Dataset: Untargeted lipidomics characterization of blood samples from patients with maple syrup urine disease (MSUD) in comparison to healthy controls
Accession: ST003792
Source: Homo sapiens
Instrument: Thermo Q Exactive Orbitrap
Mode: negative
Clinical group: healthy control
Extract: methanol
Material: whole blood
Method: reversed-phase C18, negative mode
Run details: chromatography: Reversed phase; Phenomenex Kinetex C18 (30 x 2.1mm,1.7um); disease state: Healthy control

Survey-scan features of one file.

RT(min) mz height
1.43 517.3537 1.0e4
1.43 255.1241 8.5e3
1.43 771.8280 8.0e3
1.43 307.1588 2.5e4
1.43 309.1534 2.3e4
1.43 588.3327 2.0e4
1.43 491.2126 1.5e4
1.43 465.2860 1.3e4
1.43 483.2602 9.2e3
1.43 619.3451 6.1e3
1.44 560.2999 5.4e4
1.44 239.1651 4.4e4
1.44 468.2733 1.4e4
1.44 241.0565 8.2e3
1.44 229.1808 7.2e3
1.45 363.2546 5.8e4
1.45 540.2733 3.7e4
1.45 281.2128 2.1e4
1.45 284.2314 1.0e4
1.45 329.2338 9.8e3
1.45 706.8350 8.4e3
1.45 182.5093 8.2e3
1.45 527.2224 7.1e3
1.46 476.2787 5.7e4
1.46 429.3011 4.7e4
1.46 517.2770 4.7e4
1.46 499.2097 2.4e4
1.46 500.2173 1.9e4
1.46 278.2210 7.2e3
1.47 431.3170 3.0e4
1.47 707.8428 1.8e4
1.47 562.3158 1.2e4
1.47 549.2352 1.1e4
1.47 504.2736 1.1e4
1.47 237.9164 9.1e3
1.47 297.2800 6.9e3
1.48 376.2263 2.1e5
1.48 421.1558 1.2e5
1.48 448.1746 1.1e5
1.48 385.1788 3.9e4
1.48 485.1044 1.9e4
1.48 514.2322 1.1e4
1.48 283.1917 8.5e3
1.48 431.1843 1.0e5
1.48 355.1683 4.0e4
1.48 401.3025 1.2e4
1.48 182.9206 7.9e3
1.48 343.2128 7.3e3
1.48 447.1346 6.9e3
1.48 160.9729 6.6e3
1.50 317.2124 2.5e5
1.50 301.2174 2.9e4
1.50 513.2248 1.6e4
1.50 307.2284 1.4e4
1.50 469.2804 1.3e4
1.50 231.1349 1.1e4
1.50 198.1130 7.6e3
1.50 137.0232 6.0e3
1.50 596.3577 1.1e5
1.50 235.9787 2.9e4
1.50 518.2901 2.7e4
1.50 416.3104 1.6e4
1.50 452.2785 9.9e3
1.50 427.2703 8.7e3
1.51 432.1930 6.8e4
1.51 1025.5148 3.1e4
1.51 732.3697 2.3e4
1.51 570.3422 2.1e4
1.51 741.3481 1.5e4
1.51 316.9792 1.1e4
1.51 593.1230 8.5e3
1.51 159.9779 7.1e3
1.52 576.3329 7.4e4
1.52 337.1333 2.6e4
1.52 232.9753 1.5e4
1.52 240.0590 9.9e3
1.52 179.7473 8.5e3
1.52 438.2945 7.6e3
1.53 430.2965 1.8e5
1.53 379.1564 1.8e4
1.53 255.2219 1.3e4
1.53 306.2523 1.0e4
1.54 413.1973 1.7e5
1.54 474.2628 1.5e4
1.54 223.1701 1.4e4
1.54 468.2735 1.3e4
1.54 477.2823 9.6e3
1.54 220.9957 7.7e3
1.55 544.3067 1.1e5
1.55 459.2031 5.3e4
1.55 407.2806 2.3e4
1.55 566.3103 1.8e4
1.55 598.3738 1.8e4
1.55 138.0184 1.3e4
1.55 620.3575 1.2e4
1.55 328.2367 1.2e4
1.55 343.2282 3.5e4
1.55 215.1649 1.9e4
1.55 483.3334 1.2e4
1.55 483.3695 1.1e4
1.55 321.2439 1.1e4
1.56 480.2796 6.5e4
1.56 236.9770 3.3e4
1.56 211.1699 1.9e4
1.56 313.1561 1.8e4
1.56 1135.6239 1.5e4
1.56 525.3799 9.0e3
1.56 432.8682 7.8e3
1.56 186.1129 6.6e3
1.57 492.2736 1.0e5
1.57 479.3381 2.9e4
1.57 521.2942 1.6e4
1.57 255.2458 1.2e4
1.57 186.1573 9.6e3
1.57 447.3118 9.0e3
1.57 318.9050 8.5e3
1.57 239.2016 8.1e3
1.57 163.0755 8.1e3
1.58 507.3205 1.1e5
1.58 540.2947 3.3e4
1.58 659.1429 1.8e4
1.58 191.9831 1.8e4
1.58 228.1603 1.0e4
1.58 289.1296 8.4e3
1.58 269.1760 8.4e3
1.58 240.9684 7.5e3
1.58 364.2265 3.4e4
1.58 236.0784 1.7e4
1.58 297.2259 1.5e4
1.58 700.8481 1.4e4
1.58 197.0814 9.2e3
1.58 754.8268 8.9e3
1.58 130.0577 8.6e3
1.58 156.1020 8.4e3
1.58 223.1086 7.4e3
1.59 426.8770 1.3e4
1.59 255.1240 9.8e3
1.59 214.1526 9.5e3
1.59 482.7564 9.0e3
1.59 158.9879 7.6e3
1.60 699.8464 3.6e4
1.60 941.4568 3.4e4
1.60 247.1704 1.2e4
1.60 239.0956 1.1e4
1.60 399.2755 1.1e4
1.60 371.2443 1.0e4
1.60 197.1290 8.9e3
1.60 208.9498 8.5e3
1.61 570.3417 2.3e4
1.61 764.8394 1.3e4
1.61 763.8311 1.1e4
1.61 728.8477 8.9e3
1.61 219.0507 8.6e3
1.61 341.1094 7.9e3
1.61 455.3383 7.4e3
1.62 955.4729 8.9e4
1.62 685.3215 3.2e4
1.62 751.8310 2.6e4
1.62 875.3893 2.4e4
1.62 437.1909 2.3e4
1.62 539.3413 1.8e4
1.62 568.3261 1.7e4
1.62 287.2231 9.0e3
1.62 253.1446 8.6e3
1.62 582.3783 9.3e4
1.62 257.2123 3.8e4
1.62 742.8263 3.6e4
1.62 409.2964 3.1e4
1.62 588.3326 2.3e4
1.62 618.3417 2.3e4
1.62 742.3206 1.6e4
1.62 271.1190 1.1e4
1.62 493.3540 1.1e4
1.62 327.1811 7.0e3
1.63 277.1845 6.0e4
1.63 445.2963 5.6e4
1.63 943.4726 3.7e4
1.63 351.2214 3.7e4
1.63 468.2734 1.5e4
1.63 377.2702 1.3e4
1.63 311.1501 1.3e4
1.63 245.1395 8.9e3
1.63 329.1607 7.0e3
1.64 323.1688 3.9e4
1.64 911.4460 3.3e4
1.64 325.2385 1.7e4
1.64 602.3485 1.3e4
1.64 205.1593 1.2e4
1.64 466.2579 9.2e3
1.64 136.0755 8.0e3
1.65 309.1744 1.6e5
1.65 623.1650 7.7e4
1.65 542.2893 6.1e4
1.65 957.4871 3.1e4
1.65 899.4100 2.9e4
1.65 627.1608 2.7e4
1.65 622.3728 1.0e4
1.65 718.8169 7.3e3
1.65 329.2338 7.0e3
1.66 516.2735 2.5e5
